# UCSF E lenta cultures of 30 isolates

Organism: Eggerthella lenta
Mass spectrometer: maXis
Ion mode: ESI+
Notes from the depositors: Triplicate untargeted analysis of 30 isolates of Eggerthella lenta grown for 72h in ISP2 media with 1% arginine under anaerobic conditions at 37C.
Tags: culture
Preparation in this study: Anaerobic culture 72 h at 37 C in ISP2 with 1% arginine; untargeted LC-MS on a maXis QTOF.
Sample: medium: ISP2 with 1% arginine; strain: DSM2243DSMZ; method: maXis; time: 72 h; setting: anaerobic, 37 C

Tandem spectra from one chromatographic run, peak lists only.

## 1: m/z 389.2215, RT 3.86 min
mz | Height
91.0588 | 7.1
109.0644 | 3.5
126.0532 | 3.9
178.9626 | 4.0
191.0022 | 9.1
195.1148 | 3.8
206.9861 | 4.4
207.0347 | 15.7
218.0559 | 3.6
223.0667 | 14.5
224.0605 | 9.0
225.0436 | 19.5
250.9722 | 6.3
266.9984 | 5.6
268.9781 | 7.6
299.0633 | 7.4
324.9854 | 5.6
326.9669 | 11.0
327.9678 | 4.4
341.0143 | 6.7
343.0028 | 4.3
344.9776 | 17.3
351.1812 | 6.1
355.0674 | 3.5
359.0292 | 40.4
360.0353 | 11.0
387.1990 | 4.7
389.2235 | 100.0

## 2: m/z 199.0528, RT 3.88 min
mz | Height
75.0276 | 16.0
84.0898 | 7.6
91.0574 | 9.9
114.9499 | 8.0
115.0772 | 9.5
119.0837 | 9.5
132.0021 | 9.1
132.9614 | 18.1
135.0411 | 9.1
139.0092 | 8.6
140.0751 | 8.2
146.9804 | 8.0
150.0080 | 13.7
150.9991 | 11.4
156.9714 | 7.2
157.0232 | 9.3
159.0167 | 50.4
160.0020 | 15.2
167.0740 | 7.4
168.0206 | 62.0
168.1398 | 8.4
170.9664 | 7.8
172.9389 | 11.6
180.1508 | 7.6
186.1100 | 8.0
188.9723 | 67.1
190.9511 | 100.0
190.9992 | 8.2

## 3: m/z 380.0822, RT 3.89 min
mz | Height
75.0258 | 11.7
98.0646 | 10.2
114.9535 | 13.8
120.0895 | 18.3
155.0695 | 10.1
167.0307 | 12.0
186.0303 | 9.8
188.9788 | 10.1
190.9480 | 21.5
207.0296 | 14.2
225.0479 | 21.6
227.0246 | 11.0
243.0091 | 16.9
246.9557 | 10.4
248.9412 | 13.2
251.0417 | 28.9
252.0405 | 28.2
253.0252 | 29.3
260.0490 | 65.0
261.0404 | 19.8
262.0329 | 32.2
264.9703 | 12.8
265.9822 | 10.0
269.0544 | 100.0
279.0611 | 11.7
282.9763 | 11.0
315.0428 | 10.1
378.2251 | 61.7

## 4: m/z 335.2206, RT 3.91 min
mz | Height
79.0524 | 2.4
84.0777 | 2.7
95.0508 | 3.1
124.0762 | 2.5
138.1299 | 2.4
156.0812 | 2.3
170.9986 | 2.3
176.1055 | 3.0
192.9818 | 2.3
213.0505 | 2.3
217.0846 | 3.1
220.1313 | 2.4
224.9951 | 2.3
233.0724 | 2.3
247.8976 | 2.9
263.1002 | 2.4
264.0804 | 2.3
272.1138 | 3.4
280.1602 | 2.6
285.0061 | 2.7
290.1597 | 2.4
296.9745 | 3.3
300.8946 | 2.5
314.1682 | 2.6
333.0824 | 5.2
333.1403 | 3.0
333.2064 | 4.2
335.2214 | 100.0

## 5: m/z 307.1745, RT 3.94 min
mz | Height
81.0713 | 15.4
95.0517 | 11.0
115.0609 | 12.4
125.0407 | 11.0
139.0733 | 11.2
143.0553 | 100.0
144.0592 | 22.4
147.0795 | 29.8
154.0293 | 12.7
159.0887 | 18.3
167.0361 | 10.2
169.0861 | 10.0
171.0821 | 16.3
171.1201 | 15.6
172.0885 | 27.1
173.0958 | 12.0
185.1067 | 11.0
187.1099 | 19.5
189.1298 | 44.6
201.1255 | 35.1
242.0783 | 10.5
245.0925 | 19.8
251.1052 | 16.6
251.1329 | 12.2
257.1892 | 10.7
305.1807 | 11.0
305.2147 | 14.4
307.1737 | 91.9

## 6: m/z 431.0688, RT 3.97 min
mz | Height
85.0644 | 3.9
86.0959 | 8.0
91.0586 | 16.5
109.0672 | 2.8
120.0888 | 3.5
123.0401 | 3.4
133.0655 | 3.9
139.0044 | 3.8
159.0953 | 4.0
170.1870 | 2.9
200.0741 | 3.0
296.9205 | 4.4
326.9695 | 27.1
327.9654 | 10.0
328.9662 | 4.0
344.9791 | 73.7
345.9800 | 15.4
346.9776 | 11.0
347.9768 | 5.8
363.9880 | 3.7
387.2451 | 5.0
388.2411 | 3.9
399.0120 | 4.5
415.0380 | 52.6
416.0420 | 16.8
417.0377 | 9.0
418.0437 | 3.3
429.2836 | 100.0

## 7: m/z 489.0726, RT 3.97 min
mz | Height
80.9486 | 3.7
86.0594 | 3.9
87.0427 | 3.7
122.0114 | 3.7
124.0065 | 8.5
124.9974 | 3.9
157.0164 | 4.3
165.0559 | 3.8
171.0334 | 3.8
182.0909 | 3.6
189.0710 | 3.6
211.0163 | 3.9
227.0216 | 4.0
239.0944 | 4.1
249.1176 | 4.3
263.0706 | 4.4
273.0823 | 4.0
275.0675 | 3.7
303.1352 | 4.0
325.1808 | 4.1
332.2468 | 4.2
403.0259 | 3.9
450.1627 | 3.6
472.2411 | 3.7
486.2627 | 4.8
487.1239 | 11.6
487.2187 | 5.3
489.0725 | 100.0

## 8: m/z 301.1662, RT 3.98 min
mz | Height
113.0608 | 100.0
114.0636 | 5.1
178.9639 | 2.8
192.9820 | 4.0
240.9489 | 3.3
250.9694 | 5.2
259.1219 | 2.1
267.0011 | 7.2
268.0085 | 2.3
268.9818 | 12.4
269.9825 | 3.2
278.0583 | 2.1
278.9757 | 2.2
283.0343 | 4.0
285.0122 | 21.9
286.0131 | 10.9
287.0069 | 6.0
299.0596 | 5.5
299.1516 | 4.3

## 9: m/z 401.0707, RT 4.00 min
mz | Height
110.0684 | 5.5
114.0594 | 7.1
119.0860 | 8.7
123.0432 | 10.0
139.0004 | 7.6
155.0808 | 5.3
173.0667 | 5.6
183.0680 | 6.3
188.0544 | 6.9
197.0772 | 5.3
197.1217 | 6.1
205.0739 | 8.9
215.0296 | 5.8
220.0317 | 5.8
227.1154 | 5.5
229.0851 | 5.6
248.9452 | 6.1
269.1167 | 5.5
291.1190 | 9.4
293.1210 | 7.5
297.1270 | 7.8
315.0504 | 8.8
319.1470 | 6.5
325.1736 | 6.2
387.0941 | 5.6
392.6662 | 5.5
399.2058 | 10.4
401.0714 | 100.0

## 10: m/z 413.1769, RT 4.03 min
mz | Height
112.0846 | 2.3
120.9783 | 2.9
127.0411 | 2.0
131.0712 | 2.5
137.0652 | 3.7
137.1014 | 2.5
148.0784 | 2.0
153.0252 | 2.5
155.1175 | 2.2
156.0662 | 2.6
165.0680 | 2.4
166.0352 | 2.2
169.0311 | 2.0
199.0780 | 2.1
209.0448 | 3.1
223.0961 | 2.0
227.0374 | 2.4
237.0633 | 2.4
238.0713 | 2.3
248.0484 | 2.2
251.1144 | 2.0
265.1793 | 2.1
299.0325 | 2.6
348.1236 | 2.0
361.3520 | 2.3
411.0880 | 5.5
411.1642 | 2.6
413.1779 | 100.0

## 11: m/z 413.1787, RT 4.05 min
mz | Height
81.0680 | 6.8
115.0539 | 6.1
117.0739 | 5.9
123.0505 | 7.6
130.9838 | 9.0
139.0727 | 8.1
158.9799 | 5.2
167.1081 | 5.4
169.0197 | 5.7
183.0620 | 5.7
189.0795 | 5.7
209.0925 | 7.6
210.0908 | 7.9
223.0700 | 7.2
223.1041 | 5.8
233.1094 | 9.5
240.1117 | 5.4
283.1193 | 7.3
285.1148 | 5.8
314.1559 | 6.1
335.0647 | 5.7
353.1985 | 5.4
356.1562 | 5.9
375.1671 | 5.5
383.0275 | 5.9
405.8874 | 7.5
411.0967 | 29.8
413.1791 | 100.0

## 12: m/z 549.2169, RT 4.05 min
mz | Height
131.0341 | 10.1
139.0080 | 3.9
158.9775 | 2.6
161.0980 | 3.0
162.1069 | 2.6
195.0457 | 4.2
195.0893 | 3.5
204.1180 | 5.7
205.1253 | 3.4
211.0828 | 7.7
221.1176 | 6.1
222.1284 | 2.6
236.1063 | 5.9
237.1022 | 3.7
249.1163 | 4.2
265.0656 | 2.6
331.1371 | 2.8
335.1316 | 4.9
359.1659 | 12.2
374.1900 | 9.9
381.1800 | 3.6
391.1970 | 4.8
415.1976 | 9.3
416.1932 | 5.5
417.1851 | 3.2
443.1891 | 23.2
444.1925 | 4.4
549.2173 | 100.0

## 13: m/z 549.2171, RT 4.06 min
mz | Height
86.0974 | 9.4
123.0388 | 12.3
129.0555 | 9.9
153.0387 | 16.6
162.1062 | 10.7
197.0814 | 8.4
204.1200 | 10.1
236.1081 | 9.6
241.9677 | 8.6
249.1147 | 10.7
271.1193 | 9.2
295.1150 | 12.7
311.1562 | 10.7
316.1498 | 11.5
328.1724 | 8.4
346.9708 | 8.4
359.1772 | 18.1
374.1889 | 19.5
389.1802 | 10.1
415.1927 | 9.9
419.0073 | 10.7
443.1927 | 10.9
506.1547 | 9.9
528.9885 | 10.1
546.2629 | 8.8
546.7749 | 10.1
547.2864 | 9.6
549.2148 | 100.0

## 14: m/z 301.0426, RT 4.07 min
mz | Height
105.0341 | 11.0
113.0587 | 4.7
178.9643 | 23.8
179.9657 | 7.5
188.0731 | 5.2
196.9764 | 7.0
206.9969 | 6.3
207.9964 | 6.3
210.9934 | 4.4
214.9870 | 10.7
222.9365 | 11.4
223.0288 | 4.6
225.0072 | 7.2
230.9789 | 5.6
240.9493 | 11.9
248.9897 | 4.5
250.9677 | 20.8
251.9699 | 8.7
267.0014 | 36.9
267.9980 | 5.1
268.9801 | 37.3
269.9785 | 5.6
270.9767 | 10.3
278.9742 | 10.8
283.0300 | 11.6
285.0135 | 100.0
286.0119 | 29.2
287.0074 | 16.8

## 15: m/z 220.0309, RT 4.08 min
mz | Height
75.0241 | 2.5
115.0069 | 4.4
118.9990 | 9.1
133.0159 | 3.1
149.0446 | 4.0
151.0265 | 5.5
160.9560 | 2.0
161.9986 | 2.4
162.9365 | 4.5
162.9713 | 10.5
164.9863 | 8.8
173.1080 | 2.2
175.9732 | 2.8
178.9683 | 3.3
179.0058 | 3.3
180.9809 | 4.0
189.0238 | 4.6
191.0022 | 100.0
194.9953 | 3.8
196.9767 | 6.9
198.9578 | 4.6
200.9974 | 2.7
206.0180 | 2.1
207.0336 | 80.9
209.0121 | 56.5

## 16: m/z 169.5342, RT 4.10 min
mz | Height
75.0418 | 15.5
81.0683 | 10.6
107.9749 | 22.2
109.0676 | 33.3
115.9572 | 10.6
117.0445 | 14.5
123.0772 | 13.0
124.0481 | 16.9
125.1006 | 14.5
127.0082 | 17.4
128.0801 | 25.6
130.0891 | 24.2
131.0137 | 25.6
137.0620 | 17.4
141.0030 | 16.9
141.0357 | 13.0
141.9389 | 11.6
148.9906 | 5.3
150.9791 | 9.7
158.0045 | 15.9
158.0267 | 100.0

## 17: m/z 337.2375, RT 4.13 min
mz | Height
84.0806 | 4.8
101.0227 | 4.5
109.0658 | 6.3
110.9781 | 4.6
113.0599 | 5.0
122.0707 | 5.3
129.0507 | 4.6
165.0904 | 5.7
170.0888 | 4.5
179.1238 | 4.5
186.0281 | 4.5
188.0826 | 5.0
199.0724 | 4.4
214.1270 | 4.5
217.1248 | 4.4
224.0290 | 12.8
225.0230 | 5.0
279.1181 | 5.2
281.0984 | 5.4
281.1194 | 4.7
298.3288 | 4.8
311.0281 | 4.6
313.1133 | 5.4
333.1633 | 4.6
335.1785 | 11.3
335.2209 | 9.3
335.2616 | 5.0
337.2356 | 100.0

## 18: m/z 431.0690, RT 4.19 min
mz | Height
75.0459 | 2.4
91.0574 | 19.3
97.0659 | 2.4
119.0867 | 3.4
120.0835 | 2.8
149.0466 | 4.6
157.0182 | 2.0
225.0459 | 4.3
249.0544 | 2.0
296.9178 | 7.6
326.9677 | 34.0
327.9668 | 6.7
328.9654 | 4.4
344.9770 | 100.0
345.9798 | 30.1
346.9756 | 15.6
347.9766 | 5.4
359.0284 | 2.2
384.9704 | 2.1
415.0383 | 70.2
416.0388 | 28.3
417.0345 | 13.2
418.0332 | 6.3
429.2374 | 2.8

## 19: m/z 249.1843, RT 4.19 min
mz | Height
114.9545 | 3.0
115.0059 | 3.2
117.0306 | 3.6
118.0521 | 4.2
127.0307 | 4.5
133.0136 | 6.3
134.0348 | 5.1
135.1146 | 4.2
145.0662 | 3.0
148.9954 | 5.0
168.9875 | 4.0
187.1075 | 4.5
190.1212 | 3.6
193.0300 | 3.5
195.1155 | 3.3
205.0883 | 3.8
205.1216 | 3.0
209.0207 | 2.7
219.0195 | 2.0
220.0568 | 2.0
224.9967 | 7.3
227.0857 | 4.5
232.1326 | 4.2
241.0211 | 3.3
249.1835 | 100.0

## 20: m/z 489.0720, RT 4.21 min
mz | Height
111.0845 | 1.8
119.0819 | 1.3
123.0413 | 1.7
124.0761 | 1.2
127.0391 | 1.6
165.9867 | 1.2
171.0295 | 2.1
175.0071 | 1.4
180.0665 | 1.3
181.1080 | 1.5
200.0920 | 1.3
202.1661 | 1.2
213.0536 | 1.8
236.1519 | 2.0
239.0626 | 1.3
249.1760 | 1.6
255.1065 | 1.4
263.0579 | 2.2
269.1497 | 1.4
375.1916 | 2.1
379.1388 | 1.5
402.0508 | 1.4
418.0354 | 2.3
455.1426 | 1.5
486.2434 | 1.4
486.2794 | 1.7
487.2534 | 1.9
489.0716 | 100.0

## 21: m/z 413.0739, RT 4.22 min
mz | Height
95.0877 | 0.8
119.0870 | 1.3
137.0584 | 0.5
140.0482 | 0.6
153.0934 | 0.6
160.0842 | 0.6
168.1197 | 0.6
177.0882 | 0.5
179.0539 | 0.6
197.9659 | 0.5
211.0787 | 0.6
219.1367 | 0.5
223.9433 | 0.6
263.0443 | 0.6
271.0336 | 0.6
282.1081 | 0.6
285.0465 | 0.8
298.1009 | 0.6
302.1349 | 0.5
322.1182 | 0.6
327.2063 | 0.6
355.0686 | 0.6
357.0684 | 0.6
358.2143 | 0.6
375.1963 | 0.6
376.2075 | 1.1
411.1099 | 0.7
413.0751 | 100.0

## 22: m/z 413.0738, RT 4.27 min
mz | Height
81.0362 | 2.0
84.0563 | 3.1
97.0662 | 2.3
99.0521 | 3.0
110.0716 | 3.3
117.0780 | 2.3
119.0856 | 12.7
133.0611 | 4.3
136.0857 | 2.9
137.0989 | 2.1
149.1244 | 2.8
167.0701 | 2.1
169.0819 | 2.0
171.0287 | 2.1
177.1295 | 2.0
189.0467 | 2.8
195.0446 | 2.0
195.0922 | 2.3
197.0775 | 3.6
225.1186 | 3.1
235.0804 | 2.8
242.0248 | 3.9
301.1128 | 2.1
336.1352 | 2.8
353.1559 | 2.4
387.2222 | 2.3
408.9420 | 2.4
413.0762 | 100.0

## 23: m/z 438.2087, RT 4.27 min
mz | Height
95.0853 | 5.2
115.0550 | 2.3
120.9955 | 2.0
133.1066 | 3.8
135.1153 | 2.3
165.0268 | 2.6
165.0578 | 3.7
167.1077 | 2.1
189.1613 | 2.2
193.1249 | 2.6
209.0518 | 2.2
263.0505 | 2.0
267.1189 | 4.2
273.0262 | 2.2
352.2074 | 2.4
397.1828 | 100.0
398.1839 | 13.3
399.1762 | 4.7
412.6836 | 2.1
415.1945 | 9.1
416.1893 | 3.5
417.1848 | 2.7
438.2041 | 4.2

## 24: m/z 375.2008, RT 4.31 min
mz | Height
83.0898 | 3.6
91.0591 | 2.6
139.0228 | 3.5
145.0649 | 4.3
149.0932 | 5.4
178.9650 | 3.4
179.0544 | 4.8
211.0776 | 3.7
231.0568 | 2.5
248.9926 | 3.1
250.9694 | 5.8
259.0828 | 2.7
267.0009 | 6.6
268.9894 | 3.8
285.0109 | 12.7
286.0110 | 7.0
287.1125 | 4.6
337.9914 | 3.1
343.1732 | 21.1
344.1700 | 2.7
355.0713 | 40.7
355.1211 | 4.2
356.0762 | 10.3
357.0723 | 5.3
357.2771 | 2.9
358.1974 | 20.7
359.2045 | 3.5
375.2019 | 100.0

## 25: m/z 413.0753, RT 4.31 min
mz | Height
84.0476 | 1.3
95.0873 | 1.7
97.0644 | 1.2
100.1128 | 1.4
101.0597 | 1.9
114.0745 | 1.2
121.0170 | 1.2
133.0117 | 1.4
133.0645 | 2.1
136.0492 | 2.6
148.9019 | 1.2
151.0688 | 1.2
155.0127 | 1.3
165.0503 | 1.3
175.0391 | 1.4
184.9426 | 1.7
190.9623 | 1.3
203.0538 | 1.6
243.2128 | 1.6
247.1168 | 1.2
293.1402 | 2.7
353.1572 | 1.4
371.0166 | 1.3
393.4787 | 1.6
411.0933 | 3.0
411.1902 | 2.5
411.2343 | 2.1
413.0753 | 100.0

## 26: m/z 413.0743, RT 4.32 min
mz | Height
95.0864 | 0.8
97.0663 | 0.7
110.0746 | 0.6
119.0684 | 0.8
119.0840 | 1.6
123.0436 | 0.7
137.0604 | 0.6
176.0662 | 0.6
209.0804 | 0.6
214.9849 | 0.7
218.1277 | 0.5
282.0508 | 0.6
344.1913 | 0.7
353.1593 | 0.6
355.0788 | 0.6
400.1754 | 0.5
402.0704 | 0.6
411.0964 | 1.4
411.1919 | 0.7
413.0756 | 100.0

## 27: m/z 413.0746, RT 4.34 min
mz | Height
97.0634 | 0.7
119.0868 | 2.6
123.0415 | 0.8
129.0927 | 0.6
133.0681 | 1.3
139.0837 | 0.6
148.0901 | 0.6
150.0908 | 0.6
179.1108 | 0.7
192.0748 | 0.7
197.0781 | 0.9
212.9977 | 0.7
227.1180 | 0.8
251.0848 | 0.7
275.0779 | 0.6
303.0406 | 0.7
312.1283 | 0.9
328.1151 | 0.6
338.1558 | 0.7
347.1276 | 0.6
356.0730 | 0.8
395.1113 | 0.7
395.3187 | 0.8
411.1030 | 1.4
411.1623 | 0.7
411.2358 | 0.6
411.3017 | 0.8
413.0746 | 100.0

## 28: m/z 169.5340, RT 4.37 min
mz | Height
75.0256 | 7.3
109.0636 | 17.0
109.1003 | 9.7
110.0675 | 10.2
111.0768 | 10.2
113.0553 | 18.4
113.0993 | 15.5
118.9447 | 14.6
120.0208 | 15.1
123.0804 | 38.8
123.1208 | 9.2
127.0405 | 9.7
128.0284 | 19.9
130.0549 | 8.7
135.0764 | 21.9
140.0145 | 16.0
145.0812 | 26.7
148.0720 | 14.6
149.0053 | 19.9
151.0254 | 16.0
151.1139 | 14.1
153.0924 | 19.9
158.0245 | 100.0
167.0013 | 14.1
167.0314 | 35.0
167.0560 | 13.6
167.2064 | 5.3
168.0293 | 31.1

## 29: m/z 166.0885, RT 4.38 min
mz | Height
80.9427 | 9.8
84.9595 | 100.0
85.9627 | 4.5
93.0712 | 12.2
103.0538 | 9.8
107.0426 | 7.1
120.0802 | 17.5
121.1027 | 5.9
122.0785 | 10.1
123.0778 | 12.2
125.9886 | 21.1
127.0349 | 9.5
134.0128 | 7.4
136.0473 | 9.5
137.1363 | 7.4
137.9420 | 6.8
143.9916 | 10.1
148.9885 | 6.2
149.0483 | 8.9
151.0747 | 14.8
151.9964 | 8.3
155.0585 | 3.9
162.0076 | 10.7
166.0878 | 40.9

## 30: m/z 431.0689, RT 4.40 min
mz | Height
91.0574 | 22.2
109.0691 | 7.0
109.1033 | 5.5
123.0818 | 7.1
133.0658 | 12.1
135.0835 | 7.0
149.0437 | 8.9
153.0514 | 6.2
189.0447 | 5.9
211.1103 | 5.8
225.0450 | 6.4
226.0492 | 5.6
263.1330 | 5.5
282.9662 | 5.3
314.9315 | 8.1
326.9705 | 49.8
327.9619 | 11.5
344.9773 | 100.0
345.9796 | 25.7
346.9793 | 12.4
347.9816 | 6.6
362.9964 | 6.7
399.0062 | 6.9
400.9987 | 6.5
415.0401 | 49.3
416.0359 | 18.9
417.0359 | 20.0
428.5003 | 5.3

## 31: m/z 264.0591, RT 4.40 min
mz | Height
80.0485 | 8.6
107.0840 | 9.3
109.0477 | 11.9
111.0830 | 7.1
124.0739 | 9.1
139.0098 | 8.6
141.0134 | 8.8
153.0245 | 8.8
160.1083 | 8.3
162.0590 | 8.8
178.0574 | 9.1
179.0031 | 9.9
180.9855 | 7.3
186.1271 | 8.1
186.9595 | 10.1
191.0009 | 30.3
191.0688 | 12.4
193.0023 | 8.1
198.9725 | 8.3
207.0356 | 57.6
209.0153 | 37.6
211.0099 | 15.4
223.0691 | 78.0
224.0681 | 11.6
225.0464 | 100.0
226.0453 | 39.1
227.0195 | 11.6
253.0988 | 10.6

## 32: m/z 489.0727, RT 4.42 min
mz | Height
113.0499 | 6.7
121.1070 | 7.6
169.0883 | 5.9
181.9856 | 5.9
191.0932 | 9.0
209.0825 | 9.2
229.1020 | 6.0
241.9883 | 5.7
243.1257 | 6.7
249.7795 | 7.6
260.1179 | 7.7
265.1458 | 6.3
267.1161 | 6.0
274.0342 | 6.4
282.0103 | 6.3
320.9435 | 6.0
328.1016 | 6.0
357.2473 | 6.4
359.7183 | 6.2
360.1382 | 8.0
375.6691 | 5.9
417.0330 | 7.7
486.1084 | 8.7
487.1033 | 10.2
487.1651 | 6.0
487.2033 | 5.9
487.2380 | 7.9
489.0746 | 100.0

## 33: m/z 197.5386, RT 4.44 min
mz | Height
75.0263 | 31.0
91.0570 | 5.3
114.9523 | 20.3
116.9497 | 4.3
130.0223 | 4.3
130.9824 | 12.5
132.9630 | 8.9
133.0146 | 10.8
148.9940 | 17.1
149.0434 | 8.0
150.9741 | 10.8
151.0279 | 7.2
152.0261 | 8.3
167.0620 | 5.5
169.0366 | 5.8
170.9622 | 5.0
177.0254 | 4.9
185.0149 | 4.5
186.0305 | 88.1
187.0289 | 16.8
188.0180 | 6.2
188.9705 | 7.7
189.9710 | 4.3
191.0011 | 5.5
195.0359 | 100.0

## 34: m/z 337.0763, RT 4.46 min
mz | Height
186.0310 | 1.6
187.0317 | 1.9
191.0021 | 4.3
195.0367 | 2.5
196.0363 | 2.0
205.0178 | 1.6
207.0328 | 3.4
208.0341 | 1.8
209.0140 | 2.7
223.0281 | 1.4
223.0647 | 2.2
224.0402 | 1.3
225.0457 | 4.1
226.0486 | 2.0
227.0395 | 1.8
248.9892 | 5.2
265.0217 | 4.6
266.0191 | 1.5
267.0000 | 5.6
281.0530 | 10.4
282.0558 | 2.3
283.0330 | 6.0
284.0329 | 2.3
297.0850 | 5.7
299.0639 | 29.9
300.0649 | 5.6
301.0582 | 3.1
337.0772 | 100.0

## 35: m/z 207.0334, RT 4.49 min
mz | Height
118.9984 | 7.4
133.0146 | 10.4
137.0090 | 4.3
151.0255 | 6.6
160.9559 | 5.2
162.9704 | 8.5
164.9854 | 9.4
169.0360 | 2.7
175.9793 | 2.1
176.9865 | 3.7
178.9653 | 7.7
179.0032 | 2.1
180.9818 | 4.8
189.0227 | 5.9
191.0023 | 94.6
192.0024 | 16.7
192.9982 | 4.2
194.9978 | 3.5
196.9757 | 6.6
207.0340 | 100.0

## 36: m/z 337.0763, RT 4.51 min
mz | Height
186.0299 | 1.8
187.0299 | 3.2
191.0010 | 1.8
195.0364 | 2.2
196.0354 | 1.3
206.9840 | 1.0
207.0346 | 1.7
208.0335 | 1.2
209.0136 | 1.2
223.0663 | 4.1
224.0408 | 2.0
224.0632 | 2.0
225.0451 | 4.9
226.0437 | 1.2
226.0625 | 1.2
227.0451 | 1.0
248.9876 | 2.0
265.0204 | 2.1
267.0023 | 1.6
281.0526 | 4.1
282.0547 | 1.9
283.0344 | 2.3
297.0845 | 3.5
299.0636 | 16.5
300.0631 | 4.1
301.0608 | 2.3
335.0685 | 1.5
337.0768 | 100.0

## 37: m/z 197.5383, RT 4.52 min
mz | Height
75.0265 | 30.6
76.0289 | 3.5
93.0378 | 6.7
114.9534 | 18.6
115.0020 | 4.0
130.9840 | 16.1
132.9644 | 9.5
133.0135 | 10.7
148.9951 | 12.5
149.0449 | 7.1
151.0258 | 6.7
167.0100 | 4.5
167.0549 | 5.1
169.0358 | 5.2
169.1341 | 3.5
177.0242 | 15.7
178.0209 | 2.6
186.0307 | 100.0
187.0276 | 12.0
188.0260 | 5.5
188.9734 | 10.5
189.9742 | 3.0
190.9500 | 4.8
190.9716 | 6.7
192.0029 | 3.1
195.0346 | 95.8
196.0334 | 14.6

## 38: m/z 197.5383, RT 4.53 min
mz | Height
75.0270 | 12.0
91.0571 | 2.6
93.0391 | 4.5
114.9535 | 12.2
130.9866 | 8.5
132.9638 | 7.8
133.0145 | 7.4
148.9945 | 6.2
149.0468 | 2.8
150.9744 | 3.3
151.0264 | 9.8
167.0059 | 2.8
167.0557 | 2.8
177.0248 | 7.9
178.0192 | 6.1
179.1049 | 2.1
186.0307 | 100.0
186.9581 | 2.4
187.0284 | 18.4
188.0260 | 2.6
188.9722 | 8.7
190.9988 | 2.6
192.9879 | 2.2
195.0354 | 86.6
196.0303 | 12.8

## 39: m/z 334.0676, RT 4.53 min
mz | Height
75.0273 | 12.8
114.9536 | 10.4
130.9852 | 11.3
186.0309 | 35.9
187.0298 | 10.8
188.9721 | 18.8
191.0032 | 28.1
195.0347 | 41.2
206.9834 | 27.5
207.0340 | 44.1
208.0345 | 14.5
209.0128 | 17.2
223.0645 | 100.0
224.0668 | 17.1
224.9946 | 8.1
225.0443 | 76.7
226.0426 | 13.9
241.0237 | 8.0
264.9723 | 8.3
265.0236 | 6.5
267.0024 | 7.5
281.0508 | 14.9
283.0379 | 7.3
297.0843 | 7.8
299.0632 | 27.4
300.0630 | 7.9
301.0637 | 7.6
334.0660 | 10.7

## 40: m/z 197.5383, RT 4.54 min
mz | Height
75.0266 | 28.3
76.0275 | 4.9
114.9546 | 6.1
130.9853 | 12.8
132.9641 | 14.9
133.0134 | 11.8
148.9958 | 5.6
149.0470 | 5.0
151.0234 | 10.4
167.0044 | 4.4
167.0547 | 3.2
168.0599 | 3.7
169.0354 | 6.7
177.0244 | 17.0
179.0015 | 2.7
186.0295 | 92.3
187.0294 | 21.4
188.0273 | 4.4
188.9713 | 15.7
190.9514 | 3.0
195.0365 | 100.0
196.0297 | 22.4

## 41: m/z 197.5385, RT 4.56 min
mz | Height
75.0272 | 7.4
114.9530 | 5.4
130.9851 | 3.6
149.0468 | 2.7
177.0239 | 8.1
178.0245 | 2.4
186.0307 | 100.0
187.0287 | 16.7
188.0263 | 3.2
188.9734 | 4.3
195.0353 | 99.1
196.0343 | 18.5

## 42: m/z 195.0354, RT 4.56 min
mz | Height
75.0273 | 36.1
83.0853 | 10.4
109.1001 | 9.6
114.9537 | 36.1
121.0784 | 10.7
130.9833 | 11.0
132.9635 | 51.6
133.0149 | 42.0
135.0413 | 25.6
136.0747 | 9.0
137.0580 | 11.3
137.0965 | 21.4
148.9963 | 34.9
149.0472 | 13.0
151.0208 | 14.1
154.0786 | 11.8
167.0011 | 11.3
169.0119 | 13.0
169.1274 | 9.6
170.9564 | 9.9
173.1376 | 16.6
176.0530 | 9.0
186.0323 | 80.6
186.1576 | 12.7
191.0036 | 33.0
192.9787 | 11.3
195.0356 | 100.0

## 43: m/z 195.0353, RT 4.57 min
mz | Height
75.0273 | 15.9
98.0611 | 6.1
114.9546 | 19.3
118.9985 | 6.2
123.0824 | 15.2
125.0361 | 7.0
130.9844 | 20.5
132.9645 | 18.0
133.0148 | 27.0
135.0457 | 8.6
136.0985 | 5.5
137.0752 | 8.0
147.0148 | 6.1
151.0264 | 20.9
169.0409 | 7.5
170.9373 | 7.9
176.1136 | 7.5
177.0279 | 6.1
177.0796 | 6.1
178.0146 | 7.0
186.0326 | 100.0
186.2029 | 9.3
187.0185 | 7.1
188.9764 | 31.8
190.9515 | 13.9
191.0344 | 9.1
193.0387 | 7.1
195.0354 | 68.4

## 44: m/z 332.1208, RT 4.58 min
mz | Height
75.0274 | 4.7
114.9523 | 5.6
186.0302 | 24.9
188.9706 | 17.0
191.0031 | 18.4
195.0356 | 30.1
196.0334 | 4.9
205.0043 | 8.0
206.9816 | 8.5
207.0338 | 48.0
207.9821 | 4.3
208.0339 | 4.8
209.0141 | 15.4
210.0129 | 6.2
223.0171 | 6.5
223.0656 | 100.0
224.0658 | 22.1
224.9935 | 8.4
225.0448 | 74.8
226.0451 | 10.4
227.0354 | 8.8
241.0251 | 5.6
246.9581 | 3.8
248.9398 | 5.3
267.0013 | 4.5
281.0503 | 12.4
297.0890 | 4.0
299.0643 | 21.6

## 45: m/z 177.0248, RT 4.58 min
mz | Height
75.0281 | 100.0
77.0220 | 24.5
93.0325 | 39.4
109.1050 | 43.9
112.9928 | 21.3
114.9541 | 28.4
115.0520 | 21.9
128.0756 | 20.6
130.0623 | 23.2
130.9886 | 18.1
131.0691 | 17.4
131.9184 | 19.4
132.9649 | 23.9
133.0146 | 19.4
151.0220 | 15.5

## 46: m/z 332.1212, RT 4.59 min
mz | Height
149.0455 | 4.2
151.0246 | 3.8
177.0240 | 7.3
186.0308 | 22.0
191.0029 | 15.1
195.0356 | 29.5
205.0011 | 4.5
206.9845 | 4.2
207.0342 | 28.3
208.0332 | 8.9
209.0170 | 4.5
209.0269 | 4.4
223.0661 | 100.0
224.0658 | 15.6
224.9936 | 6.4
225.0441 | 60.2
226.0415 | 6.9
227.0213 | 6.8
227.0437 | 5.1
262.9951 | 3.8
264.9699 | 4.0
266.9461 | 4.3
281.0536 | 11.2
283.0337 | 9.0
297.0817 | 6.3
299.0638 | 29.2
300.0620 | 3.9
301.0680 | 4.8

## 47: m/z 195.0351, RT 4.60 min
mz | Height
75.0257 | 23.0
81.0718 | 16.2
89.0581 | 10.1
95.0871 | 11.4
98.0162 | 11.4
98.0597 | 9.7
105.0624 | 14.0
114.9536 | 28.6
130.9842 | 23.4
133.0120 | 36.0
135.0457 | 39.6
137.1348 | 8.8
139.0767 | 10.1
148.9944 | 21.1
149.0515 | 17.9
150.9729 | 15.3
153.0237 | 13.0
164.9861 | 10.7
169.0092 | 14.3
169.0386 | 12.7
170.9588 | 13.3
173.0867 | 9.1
177.0226 | 11.7
177.0960 | 9.4
186.0302 | 100.0
188.9771 | 25.7
191.0010 | 9.7
195.0370 | 72.7

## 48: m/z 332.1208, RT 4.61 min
mz | Height
132.9629 | 7.3
133.0148 | 6.4
148.9965 | 4.5
186.0326 | 19.7
187.0291 | 5.5
188.9736 | 12.1
191.0027 | 29.5
192.0038 | 9.2
195.0369 | 8.6
206.9821 | 7.7
207.0332 | 53.9
208.0329 | 9.3
209.0112 | 29.0
210.0111 | 6.0
223.0180 | 5.2
223.0656 | 100.0
224.0667 | 25.8
224.9941 | 9.7
225.0438 | 74.9
226.0450 | 15.1
227.0391 | 11.1
248.9902 | 10.0
262.9919 | 7.1
281.0544 | 10.3
283.0319 | 10.1
299.0635 | 14.3
300.0632 | 11.3
301.0593 | 7.8

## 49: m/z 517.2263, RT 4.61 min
mz | Height
86.0616 | 8.5
86.1009 | 10.5
93.0716 | 8.7
105.0702 | 11.4
111.0474 | 8.7
131.0744 | 8.9
137.0612 | 9.4
141.0514 | 9.6
153.0357 | 16.7
155.1075 | 9.6
168.1612 | 8.5
169.0407 | 12.4
170.0808 | 9.8
173.0901 | 9.2
179.0997 | 9.6
188.9726 | 8.9
192.1159 | 10.1
195.0878 | 11.4
235.1312 | 9.6
247.0951 | 9.8
313.0671 | 11.7
353.0388 | 10.3
353.9905 | 8.7
375.1687 | 9.8
471.0364 | 12.1
515.2122 | 13.0
515.3225 | 9.6
517.2219 | 100.0

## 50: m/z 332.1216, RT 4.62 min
mz | Height
75.0261 | 7.1
114.9533 | 6.1
130.9853 | 9.4
133.0118 | 8.2
149.0446 | 5.5
186.0302 | 20.8
191.0018 | 43.8
195.0317 | 13.4
206.9824 | 11.5
207.0337 | 61.6
208.0328 | 8.4
209.0266 | 14.5
223.0119 | 5.2
223.0651 | 100.0
224.0658 | 16.5
224.9951 | 12.3
225.0441 | 97.4
226.0489 | 12.6
227.0270 | 12.1
241.0262 | 6.3
281.0543 | 13.8
282.0497 | 6.6
282.9809 | 6.3
283.0311 | 6.4
297.0824 | 14.5
299.0613 | 34.1
300.0666 | 7.2
300.9906 | 5.6

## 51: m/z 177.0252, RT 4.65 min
mz | Height
91.0584 | 40.7
97.9923 | 37.1
107.0509 | 17.9
114.9507 | 28.6
118.0452 | 31.4
118.0848 | 21.4
130.9824 | 100.0
132.0463 | 31.4
142.9939 | 23.6
144.9120 | 19.3
148.9876 | 24.3
149.0510 | 32.2
150.0693 | 28.6
152.0222 | 30.7
153.9373 | 30.7
155.9552 | 23.6
159.0788 | 24.3
160.9971 | 45.7
161.0432 | 34.3
161.0833 | 20.7
165.0774 | 17.1
169.0074 | 28.6
173.0016 | 25.7
177.0229 | 22.9
